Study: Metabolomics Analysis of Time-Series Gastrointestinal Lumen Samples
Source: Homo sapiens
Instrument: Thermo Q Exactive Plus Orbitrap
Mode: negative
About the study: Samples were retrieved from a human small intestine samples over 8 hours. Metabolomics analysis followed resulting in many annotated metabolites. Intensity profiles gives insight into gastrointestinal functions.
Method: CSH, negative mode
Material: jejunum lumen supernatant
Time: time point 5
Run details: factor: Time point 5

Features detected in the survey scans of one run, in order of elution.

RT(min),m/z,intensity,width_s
1.67,335.2190,2.0e5,4
1.67,116.9327,1.2e5,4
1.67,436.2808,1.1e5,4
1.67,361.2575,9.9e4,2
1.67,276.9416,9.6e4,4
1.67,297.1517,7.0e4,5
1.68,200.9484,1.3e5,4
1.68,201.0240,9.9e4,8
1.68,490.2792,8.6e4,5
1.69,341.2680,2.8e5,4
1.69,212.0991,1.6e5,2
1.69,349.2032,1.5e5,2
1.69,240.8692,1.0e5,8
1.69,201.9480,1.0e5,3
1.70,137.0257,3.5e5,3
1.70,310.9008,2.0e5,8
1.70,292.9445,1.7e5,8
1.71,489.2757,2.5e5,5
1.71,477.2603,2.3e5,6
1.71,398.2612,1.7e5,3
1.71,399.2503,1.3e5,2
1.71,336.9627,1.1e5,3
1.71,141.9808,1.1e5,6
1.73,314.9263,2.8e5,12
1.73,292.8901,2.3e5,8
1.73,202.9859,1.4e5,11
1.73,143.1060,1.8e5,8
1.73,116.9708,1.6e5,6
1.73,527.3235,1.5e5,2
1.73,215.0808,8.2e4,5
1.74,288.9077,2.1e5,7
1.74,233.9227,1.8e5,9
1.74,434.8593,9.7e4,3
1.74,463.3263,9.0e4,6
1.75,215.0031,2.6e5,10
1.75,124.9666,2.2e5,17
1.75,469.2637,1.4e5,11
1.75,353.0864,1.3e5,6
1.75,606.3756,1.0e5,3
1.75,236.9701,8.4e4,9
